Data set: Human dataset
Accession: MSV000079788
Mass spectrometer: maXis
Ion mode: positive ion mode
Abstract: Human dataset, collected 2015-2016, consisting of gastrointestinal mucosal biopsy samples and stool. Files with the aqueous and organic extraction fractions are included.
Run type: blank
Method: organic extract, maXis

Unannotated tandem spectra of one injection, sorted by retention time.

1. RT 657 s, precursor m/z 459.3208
Product m/z,RelativeIntensity
184.888,5
190.117,4
232.887,5
235.955,4
293.099,15
357.987,4
412.322,4
456.710,4
457.330,4
459.321,100

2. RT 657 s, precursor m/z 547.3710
Product m/z,RelativeIntensity
185.178,7
285.132,7
311.279,9
332.184,8
381.151,19
392.778,7
545.338,12
545.389,9
545.475,10
547.369,100

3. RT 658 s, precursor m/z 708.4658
Product m/z,RelativeIntensity
383.118,10
439.175,35
495.234,100
496.237,29
551.292,97
552.293,48
607.352,74
608.355,41
663.412,54
664.415,43

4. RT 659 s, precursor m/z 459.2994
Product m/z,RelativeIntensity
133.920,4
251.971,4
293.083,22
321.109,4
370.121,4
418.022,4
454.415,4
457.251,4
457.306,7
459.300,100

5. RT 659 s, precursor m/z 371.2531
Product m/z,RelativeIntensity
109.096,9
143.057,8
145.088,9
147.116,12
148.072,8
183.017,9
200.027,9
264.133,9
283.248,11
371.252,100

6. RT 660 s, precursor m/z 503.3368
Product m/z,RelativeIntensity
133.083,6
137.063,5
178.921,5
185.059,5
337.119,15
338.114,6
387.236,6
429.690,6
501.312,6
503.338,100

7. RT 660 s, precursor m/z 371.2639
Product m/z,RelativeIntensity
95.079,10
137.105,10
149.138,16
152.998,14
154.996,11
170.999,11
219.198,10
274.109,10
284.235,10
371.263,100

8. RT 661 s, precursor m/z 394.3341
Product m/z,RelativeIntensity
118.070,3
134.091,18
140.063,3
168.981,3
172.985,3
228.776,3
239.236,3
323.252,5
324.248,4
394.334,100

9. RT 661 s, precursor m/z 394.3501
Product m/z,RelativeIntensity
133.086,3
134.098,13
147.167,2
175.003,3
176.784,2
271.163,3
296.173,2
322.256,4
323.260,11
394.351,100

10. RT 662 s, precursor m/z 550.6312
Product m/z,RelativeIntensity
222.934,5
282.257,5
288.148,6
298.348,6
381.159,26
409.187,7
456.034,6
547.386,26
548.388,22
550.634,100

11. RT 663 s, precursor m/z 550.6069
Product m/z,RelativeIntensity
149.129,6
298.338,5
300.203,6
381.140,18
382.147,8
504.352,8
525.893,6
547.361,23
548.364,31
550.608,100

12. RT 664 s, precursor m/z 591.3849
Product m/z,RelativeIntensity
150.129,7
163.824,7
201.122,7
268.285,7
425.167,18
433.281,7
557.577,7
588.528,7
589.376,11
591.383,100

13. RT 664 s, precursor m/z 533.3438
Product m/z,RelativeIntensity
105.064,7
148.151,8
192.001,7
236.189,7
315.139,7
365.105,7
369.382,6
385.707,7
391.153,8
533.346,100

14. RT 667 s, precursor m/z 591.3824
Product m/z,RelativeIntensity
178.118,13
385.164,11
424.016,10
425.162,28
426.161,15
427.162,10
532.334,10
570.591,12
589.363,15
591.385,100

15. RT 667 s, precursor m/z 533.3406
Product m/z,RelativeIntensity
107.082,9
162.906,10
282.768,10
313.171,9
365.145,10
381.139,16
401.042,9
471.054,8
531.355,13
533.346,100

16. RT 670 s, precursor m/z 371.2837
Product m/z,RelativeIntensity
118.970,12
120.966,11
129.062,14
130.064,12
268.268,22
283.269,14
292.119,11
312.343,14
338.208,13
371.284,100

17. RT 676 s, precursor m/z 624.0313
Product m/z,RelativeIntensity
331.953,3
351.958,3
393.969,5
415.969,4
475.992,5
477.987,8
540.004,15
558.012,6
622.029,100
624.030,5

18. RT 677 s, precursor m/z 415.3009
Product m/z,RelativeIntensity
64.026,7
116.977,7
141.962,7
170.005,9
190.881,7
252.895,7
270.903,8
276.823,8
329.178,8
415.303,100

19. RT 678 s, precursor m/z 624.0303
Product m/z,RelativeIntensity
331.954,3
393.971,4
413.976,3
455.984,3
475.992,3
477.989,6
540.005,14
558.016,6
622.029,100
624.035,3

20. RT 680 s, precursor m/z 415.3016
Product m/z,RelativeIntensity
97.971,12
114.969,12
115.977,12
140.984,14
142.959,12
158.007,13
182.999,13
249.076,24
359.955,12
415.303,100

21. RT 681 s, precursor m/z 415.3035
Product m/z,RelativeIntensity
97.968,16
141.958,12
184.983,11
220.888,11
249.074,17
298.930,13
309.823,11
333.168,12
343.209,10
415.302,100

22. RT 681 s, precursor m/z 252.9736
Product m/z,RelativeIntensity
97.957,11
115.961,100
116.973,12
117.960,31
126.958,11
133.969,18
207.887,12
207.954,10
208.888,19
220.992,11

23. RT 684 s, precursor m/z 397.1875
Product m/z,RelativeIntensity
113.961,19
115.959,100
173.012,27
184.020,20
218.863,20
220.862,57
238.875,29
240.874,21
295.992,20
331.945,23

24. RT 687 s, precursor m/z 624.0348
Product m/z,RelativeIntensity
393.969,2
415.974,4
455.987,3
475.994,4
477.989,5
540.005,14
541.007,2
558.015,4
622.029,100
624.033,2

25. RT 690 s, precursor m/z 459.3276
Product m/z,RelativeIntensity
115.977,13
138.140,12
173.866,14
173.976,14
229.873,12
293.103,14
332.903,14
357.214,16
367.301,13
459.326,100

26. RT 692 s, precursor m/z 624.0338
Product m/z,RelativeIntensity
331.952,2
393.970,5
455.985,4
475.993,3
477.990,6
540.006,16
558.015,6
622.030,100
624.034,3

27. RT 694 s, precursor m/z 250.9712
Product m/z,RelativeIntensity
115.961,100
119.086,10
125.957,10
133.972,15
134.981,9
185.924,9
190.870,15
200.872,12
208.887,10
210.990,10

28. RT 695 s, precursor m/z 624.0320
Product m/z,RelativeIntensity
393.970,3
413.976,2
415.974,2
455.986,3
475.993,3
477.989,5
540.005,14
558.015,4
622.029,100
624.031,2

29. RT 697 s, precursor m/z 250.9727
Product m/z,RelativeIntensity
113.965,18
115.961,100
117.961,21
131.975,11
151.977,11
167.917,21
179.049,13
186.935,14
196.953,11
208.884,12

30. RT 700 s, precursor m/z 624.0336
Product m/z,RelativeIntensity
393.971,3
413.976,2
415.972,2
455.988,2
475.993,4
477.988,4
540.005,11
558.016,4
622.029,100
624.031,3

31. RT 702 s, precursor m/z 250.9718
Product m/z,RelativeIntensity
113.964,13
114.966,16
115.959,100
115.985,8
116.965,9
117.960,21
121.029,8
133.969,21
150.091,8
203.938,14

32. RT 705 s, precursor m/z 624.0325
Product m/z,RelativeIntensity
393.969,2
455.986,3
475.991,3
477.988,6
540.005,13
558.015,4
622.029,100
624.035,3

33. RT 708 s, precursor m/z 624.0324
Product m/z,RelativeIntensity
331.953,2
393.970,3
455.987,2
475.992,3
477.988,4
540.005,12
558.017,4
622.030,100
624.031,2

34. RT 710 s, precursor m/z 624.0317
Product m/z,RelativeIntensity
393.969,3
455.986,3
475.993,2
477.989,5
540.006,11
558.016,4
622.029,100
624.033,2

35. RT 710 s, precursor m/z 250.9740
Product m/z,RelativeIntensity
115.960,100
115.985,12
116.959,11
117.958,10
133.970,23
136.064,10
147.921,9
192.981,19
196.911,11
202.883,9

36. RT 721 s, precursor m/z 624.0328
Product m/z,RelativeIntensity
393.969,4
413.976,2
455.986,3
475.992,3
477.988,5
540.004,13
541.008,2
558.015,5
622.029,100
624.032,3

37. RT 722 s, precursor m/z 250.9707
Product m/z,RelativeIntensity
115.960,100
116.976,9
121.029,9
124.086,12
125.962,9
133.965,17
159.929,9
161.861,9
167.914,19
244.788,9

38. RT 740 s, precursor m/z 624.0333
Product m/z,RelativeIntensity
393.969,4
413.977,2
415.971,3
455.987,2
475.992,3
477.989,5
540.005,12
558.014,4
622.028,100
624.032,2

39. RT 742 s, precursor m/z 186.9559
Product m/z,RelativeIntensity
97.970,41
100.933,100
114.970,14
117.937,29
118.942,40
127.894,14
141.958,22
145.030,15
145.930,19
163.940,37

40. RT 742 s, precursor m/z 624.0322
Product m/z,RelativeIntensity
393.968,3
455.985,3
475.992,3
477.987,5
540.004,12
558.015,4
622.028,100
624.032,2

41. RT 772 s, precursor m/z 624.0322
Product m/z,RelativeIntensity
393.970,3
413.975,2
415.971,2
455.985,2
475.992,3
477.988,5
540.004,12
558.016,3
622.029,100
624.031,2

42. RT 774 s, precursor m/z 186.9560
Product m/z,RelativeIntensity
97.969,48
100.931,100
117.934,36
118.942,57
135.946,28
136.949,15
141.954,23
143.935,19
145.930,17
153.958,16

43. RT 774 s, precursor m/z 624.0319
Product m/z,RelativeIntensity
393.969,3
455.986,3
475.991,2
477.987,5
540.005,11
558.016,4
622.029,100
624.032,2

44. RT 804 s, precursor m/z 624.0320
Product m/z,RelativeIntensity
393.969,4
413.976,2
415.971,2
455.986,4
475.992,3
477.989,6
540.006,12
558.014,4
622.029,100
624.031,2

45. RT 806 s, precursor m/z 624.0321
Product m/z,RelativeIntensity
393.969,3
455.986,3
475.993,3
477.987,6
540.005,12
558.015,4
622.029,100

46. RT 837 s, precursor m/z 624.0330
Product m/z,RelativeIntensity
393.970,3
415.971,2
455.986,3
475.993,3
477.989,5
540.005,13
558.016,5
622.028,100
624.031,2

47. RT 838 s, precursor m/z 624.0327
Product m/z,RelativeIntensity
331.953,2
393.970,4
413.976,3
455.986,4
475.993,4
477.988,7
540.006,15
558.017,5
622.029,100
624.034,3

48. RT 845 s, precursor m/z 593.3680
Product m/z,RelativeIntensity
163.036,11
204.142,9
289.818,10
342.661,10
395.768,15
424.167,27
425.182,100
426.184,18
427.181,16
593.372,12

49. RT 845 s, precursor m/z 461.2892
Product m/z,RelativeIntensity
135.117,7
146.107,7
158.963,9
186.943,7
293.102,100
294.111,16
298.790,7
394.097,7
459.327,17
461.287,7

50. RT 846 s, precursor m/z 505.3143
Product m/z,RelativeIntensity
166.107,11
243.074,10
265.803,8
331.179,9
337.058,9
337.128,100
338.135,9
338.168,14
339.124,10
503.351,10

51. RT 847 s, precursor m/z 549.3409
Product m/z,RelativeIntensity
248.033,13
293.113,13
356.077,13
368.433,14
380.148,33
381.154,100
382.158,21
493.997,14
547.337,15
547.388,17

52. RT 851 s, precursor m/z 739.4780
Product m/z,RelativeIntensity
133.083,4
224.125,3
355.211,3
439.458,3
523.630,3
576.583,3
676.720,3
696.392,3
737.502,3
739.481,100

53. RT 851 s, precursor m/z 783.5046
Product m/z,RelativeIntensity
101.072,7
164.058,8
349.290,7
385.178,8
435.886,7
486.728,7
623.032,7
626.172,7
664.915,7
783.507,100

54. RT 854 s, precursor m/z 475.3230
Product m/z,RelativeIntensity
122.059,4
129.057,4
149.026,4
161.868,4
217.099,4
357.222,4
361.983,4
378.223,4
472.279,4
475.322,100

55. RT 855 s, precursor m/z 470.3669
Product m/z,RelativeIntensity
102.057,12
121.101,22
133.087,18
147.108,11
152.102,11
167.022,12
248.860,11
467.297,100
468.299,45
468.360,14

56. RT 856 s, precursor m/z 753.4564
Product m/z,RelativeIntensity
133.079,2
177.111,2
289.160,2
327.795,2
356.182,2
379.913,2
468.544,2
488.783,2
751.365,3
753.455,100

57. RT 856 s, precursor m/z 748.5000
Product m/z,RelativeIntensity
133.079,55
177.102,100
184.064,14
221.123,22
229.201,22
266.918,14
731.481,31
745.427,26
746.433,52
748.494,35

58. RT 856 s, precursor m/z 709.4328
Product m/z,RelativeIntensity
175.088,1
215.116,1
294.924,1
377.735,1
389.783,1
447.926,1
546.410,1
625.473,1
706.487,1
709.432,100

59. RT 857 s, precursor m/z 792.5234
Product m/z,RelativeIntensity
60.936,18
177.102,29
185.182,14
186.187,14
264.139,15
571.423,14
627.587,14
775.504,14
789.452,100
790.462,76

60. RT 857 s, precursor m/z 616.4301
Product m/z,RelativeIntensity
133.078,100
141.157,22
177.102,59
178.106,15
185.181,26
221.127,16
599.403,20
613.359,49
614.808,18
616.434,19

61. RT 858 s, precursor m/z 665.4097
Product m/z,RelativeIntensity
289.928,3
389.865,3
415.946,4
417.047,3
539.973,4
621.994,44
622.081,3
623.000,4
663.322,3
665.409,100

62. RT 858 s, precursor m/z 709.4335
Product m/z,RelativeIntensity
137.088,7
189.106,8
269.180,8
270.182,7
285.871,8
520.378,7
538.079,7
706.527,7
707.356,7
709.433,100

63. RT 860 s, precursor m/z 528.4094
Product m/z,RelativeIntensity
133.085,22
147.040,9
174.979,7
221.137,14
332.954,7
371.231,7
402.770,7
525.340,100
525.427,11
526.343,49

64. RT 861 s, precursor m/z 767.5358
Product m/z,RelativeIntensity
133.088,3
155.184,2
473.321,2
491.487,2
527.845,2
681.430,2
749.970,2
765.433,4
765.511,3
767.536,100

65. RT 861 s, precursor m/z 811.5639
Product m/z,RelativeIntensity
465.860,6
483.097,7
566.659,5
604.633,6
638.589,6
673.581,6
679.481,13
791.567,7
807.609,5
811.563,100

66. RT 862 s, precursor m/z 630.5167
Product m/z,RelativeIntensity
117.099,19
133.094,100
155.188,33
177.124,51
243.244,20
265.181,29
287.280,28
459.311,20
613.488,24
630.520,20

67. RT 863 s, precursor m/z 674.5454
Product m/z,RelativeIntensity
133.094,39
134.127,18
177.123,33
243.248,21
353.234,18
393.340,27
422.136,18
562.184,18
671.473,100
672.478,90

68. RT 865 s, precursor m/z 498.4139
Product m/z,RelativeIntensity
133.090,100
155.188,26
177.117,48
199.213,27
239.156,19
243.242,36
327.207,43
481.383,28
495.345,54
496.346,67

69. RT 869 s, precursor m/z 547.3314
Product m/z,RelativeIntensity
105.064,4
136.054,4
146.904,4
218.051,4
323.193,5
355.166,4
381.123,16
451.087,5
545.314,5
547.330,100

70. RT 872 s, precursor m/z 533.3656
Product m/z,RelativeIntensity
104.063,7
188.980,7
330.361,9
365.168,24
366.169,15
367.171,9
415.811,8
530.324,8
531.359,52
533.371,100

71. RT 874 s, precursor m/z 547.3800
Product m/z,RelativeIntensity
182.064,6
251.000,5
365.160,6
371.264,6
379.134,8
381.158,16
409.187,7
487.083,5
545.365,17
547.379,100

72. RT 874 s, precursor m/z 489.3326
Product m/z,RelativeIntensity
162.051,12
213.930,11
251.089,16
321.133,29
322.138,16
337.164,10
349.231,10
484.953,10
487.329,55
489.336,100

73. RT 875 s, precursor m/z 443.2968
Product m/z,RelativeIntensity
107.090,12
145.006,11
186.987,11
253.969,10
277.065,14
277.106,21
325.273,10
397.290,11
441.319,10
443.296,100

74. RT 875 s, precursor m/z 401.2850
Product m/z,RelativeIntensity
115.965,17
121.099,10
126.959,10
229.922,10
233.081,15
328.987,10
329.965,10
399.270,64
399.304,25
401.285,100

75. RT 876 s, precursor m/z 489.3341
Product m/z,RelativeIntensity
119.086,6
129.100,7
221.140,6
275.872,9
321.134,11
321.183,7
325.230,7
487.324,22
487.354,29
489.335,100

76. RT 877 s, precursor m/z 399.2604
Product m/z,RelativeIntensity
115.960,59
118.962,46
126.967,35
187.028,31
202.024,31
233.076,34
311.287,31
315.153,29
343.209,31
399.261,100

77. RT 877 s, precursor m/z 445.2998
Product m/z,RelativeIntensity
135.082,7
137.097,7
158.959,8
184.893,7
187.110,7
217.202,7
277.102,17
443.287,12
443.322,48
445.300,100

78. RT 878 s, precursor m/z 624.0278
Product m/z,RelativeIntensity
269.936,2
393.964,4
413.972,3
455.982,3
475.989,4
477.985,7
540.002,14
558.012,5
622.024,100
624.028,2

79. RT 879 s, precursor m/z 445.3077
Product m/z,RelativeIntensity
169.160,6
173.134,6
204.027,5
208.110,6
244.096,6
277.105,14
427.100,5
443.293,6
443.331,12
445.309,100

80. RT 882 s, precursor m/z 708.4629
Product m/z,RelativeIntensity
158.950,18
439.173,20
495.230,84
496.232,43
551.290,75
552.294,31
607.349,100
608.358,29
663.405,60
664.408,43

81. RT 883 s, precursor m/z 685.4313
Product m/z,RelativeIntensity
134.089,9
175.096,8
177.117,8
262.822,8
292.258,8
325.228,8
496.319,8
665.763,8
683.467,12
685.428,100

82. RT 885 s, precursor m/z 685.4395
Product m/z,RelativeIntensity
133.113,6
149.139,5
177.114,8
184.893,6
283.282,7
396.320,6
567.008,6
683.434,6
683.478,14
685.442,100

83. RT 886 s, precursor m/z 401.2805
Product m/z,RelativeIntensity
117.958,9
131.978,10
134.069,8
163.151,8
264.146,7
273.246,8
284.257,9
399.183,8
399.273,10
401.281,100

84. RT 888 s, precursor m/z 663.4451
Product m/z,RelativeIntensity
133.099,20
311.292,30
352.304,16
439.198,47
495.262,100
496.263,51
551.328,51
552.325,44
607.389,31
622.023,29

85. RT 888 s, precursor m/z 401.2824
Product m/z,RelativeIntensity
133.067,14
174.980,15
189.126,17
233.038,10
233.078,14
273.147,16
355.175,12
356.259,22
399.268,11
401.284,100

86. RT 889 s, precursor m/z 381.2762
Product m/z,RelativeIntensity
164.011,57
167.083,59
181.181,56
213.178,58
213.922,60
315.165,57
338.329,88
363.322,66
379.228,100
381.273,95

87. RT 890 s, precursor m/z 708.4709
Product m/z,RelativeIntensity
439.181,21
495.239,78
496.242,36
551.297,100
552.298,40
607.356,92
608.355,45
663.416,67
664.418,26
665.425,13

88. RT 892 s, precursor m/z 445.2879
Product m/z,RelativeIntensity
157.976,7
219.049,7
277.058,8
277.094,19
328.202,7
383.296,7
410.255,7
442.344,7
443.272,17
445.289,100

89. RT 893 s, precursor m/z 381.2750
Product m/z,RelativeIntensity
104.976,44
132.992,55
198.031,51
214.242,100
222.068,48
233.151,46
239.110,46
244.877,48
333.182,49
334.155,46

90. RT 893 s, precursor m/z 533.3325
Product m/z,RelativeIntensity
120.983,7
165.828,10
194.950,7
199.020,7
242.116,7
336.101,7
365.142,16
367.142,7
418.288,7
533.335,100

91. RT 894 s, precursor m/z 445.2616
Product m/z,RelativeIntensity
103.083,9
109.050,5
167.017,5
184.872,6
267.071,5
277.076,12
319.211,5
442.281,7
443.202,6
445.264,100

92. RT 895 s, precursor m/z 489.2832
Product m/z,RelativeIntensity
216.903,7
268.057,9
321.071,10
321.100,15
337.087,8
363.116,7
381.004,7
483.238,8
487.272,7
489.284,100

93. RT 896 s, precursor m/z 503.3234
Product m/z,RelativeIntensity
149.041,4
217.957,4
224.872,4
253.153,5
317.187,5
320.776,4
336.098,6
337.104,12
338.107,6
503.322,100

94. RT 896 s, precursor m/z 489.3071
Product m/z,RelativeIntensity
146.903,7
162.902,6
184.807,7
249.074,7
271.157,8
321.114,20
322.118,7
363.346,7
419.189,6
489.306,100

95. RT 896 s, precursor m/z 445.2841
Product m/z,RelativeIntensity
145.058,5
157.005,5
208.877,5
218.101,5
247.001,5
277.094,15
293.078,10
327.886,6
443.267,6
445.285,100

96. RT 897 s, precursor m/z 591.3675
Product m/z,RelativeIntensity
111.109,5
149.121,11
151.001,7
425.157,26
489.803,5
506.389,6
510.679,7
583.728,7
589.471,5
591.370,100

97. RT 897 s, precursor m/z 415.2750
Product m/z,RelativeIntensity
141.946,3
149.118,3
184.882,3
187.049,3
205.002,3
249.060,12
298.949,3
337.160,4
413.256,5
415.274,100

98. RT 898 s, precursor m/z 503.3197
Product m/z,RelativeIntensity
128.983,3
149.120,6
177.066,3
197.130,3
337.106,11
351.835,4
501.194,3
501.305,5
501.374,5
503.321,100

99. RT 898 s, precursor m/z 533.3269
Product m/z,RelativeIntensity
125.080,7
150.130,8
151.069,8
186.062,7
282.258,8
357.330,7
365.136,14
531.304,12
531.355,7
533.328,100

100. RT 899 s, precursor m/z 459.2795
Product m/z,RelativeIntensity
187.021,4
192.059,4
217.084,4
236.132,3
293.070,11
294.076,4
442.809,3
453.768,3
457.267,6
459.278,100

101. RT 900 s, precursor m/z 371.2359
Product m/z,RelativeIntensity
50.057,11
134.056,12
158.140,14
162.056,14
233.055,11
268.232,14
325.173,13
327.190,17
369.390,12
371.237,100

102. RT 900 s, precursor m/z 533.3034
Product m/z,RelativeIntensity
233.024,6
254.034,6
324.131,6
327.202,6
365.122,8
366.128,7
489.420,6
530.364,6
531.293,6
533.308,100

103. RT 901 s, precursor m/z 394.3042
Product m/z,RelativeIntensity
122.105,4
134.080,15
152.022,5
172.992,5
181.035,4
184.966,4
293.109,4
322.222,5
324.227,6
394.303,100

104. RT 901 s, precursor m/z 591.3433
Product m/z,RelativeIntensity
109.091,9
149.115,8
155.130,7
284.782,11
286.942,8
425.133,30
436.113,8
535.991,8
589.354,10
591.344,100

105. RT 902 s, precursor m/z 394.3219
Product m/z,RelativeIntensity
116.969,4
119.081,2
134.089,20
139.000,2
149.017,3
174.980,2
322.232,2
323.239,4
329.230,2
394.322,100

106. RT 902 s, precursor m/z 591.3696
Product m/z,RelativeIntensity
133.077,6
149.121,6
159.124,6
165.089,7
252.864,6
335.124,6
356.711,6
425.152,12
589.351,12
591.370,100

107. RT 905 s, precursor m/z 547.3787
Product m/z,RelativeIntensity
91.053,6
124.088,6
149.130,6
154.971,6
223.207,6
381.150,21
452.694,6
480.101,6
545.361,9
547.379,100

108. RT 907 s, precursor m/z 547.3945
Product m/z,RelativeIntensity
209.125,6
273.914,7
282.829,7
283.184,9
323.191,7
365.164,7
381.167,23
516.314,7
545.384,7
547.397,100

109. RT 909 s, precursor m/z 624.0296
Product m/z,RelativeIntensity
331.951,2
393.967,5
455.982,3
475.988,3
477.985,6
540.000,13
541.003,2
558.011,4
621.409,4
622.023,100

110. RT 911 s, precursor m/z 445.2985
Product m/z,RelativeIntensity
135.967,9
145.011,9
170.008,10
210.029,12
275.101,10
277.096,15
287.044,9
298.015,9
443.285,9
445.298,100

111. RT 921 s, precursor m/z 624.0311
Product m/z,RelativeIntensity
393.970,3
413.978,3
415.974,3
455.985,2
475.994,3
477.989,5
540.005,10
558.016,4
622.029,100
624.034,3

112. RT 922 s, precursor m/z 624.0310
Product m/z,RelativeIntensity
331.954,3
393.970,3
413.976,3
475.993,3
477.987,6
540.005,14
541.007,3
558.017,6
622.029,100
624.036,3

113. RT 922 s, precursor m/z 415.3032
Product m/z,RelativeIntensity
97.967,11
143.995,9
163.954,9
190.875,15
201.866,12
209.876,11
313.814,9
323.887,10
391.922,10
415.304,100

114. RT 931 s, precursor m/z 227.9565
Product m/z,RelativeIntensity
97.969,17
100.933,22
105.937,18
117.936,22
124.969,16
128.939,18
141.959,20
145.929,100
148.085,19
163.939,25

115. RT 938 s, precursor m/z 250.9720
Product m/z,RelativeIntensity
114.964,15
115.960,100
116.961,10
117.961,15
133.970,23
134.965,8
165.922,9
185.930,9
188.883,8
190.870,10

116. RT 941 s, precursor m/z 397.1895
Product m/z,RelativeIntensity
114.963,19
115.960,100
180.885,20
188.013,22
218.870,22
220.862,30
238.873,19
291.862,19
353.959,20
393.977,24

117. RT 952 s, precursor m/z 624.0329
Product m/z,RelativeIntensity
331.953,2
393.970,4
413.976,2
455.988,2
475.992,2
477.989,6
540.006,13
558.016,5
622.029,100
624.032,3

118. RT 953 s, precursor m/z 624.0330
Product m/z,RelativeIntensity
393.969,4
413.975,2
415.971,2
455.987,3
475.994,3
477.987,4
540.005,12
558.016,3
622.029,100
624.032,2
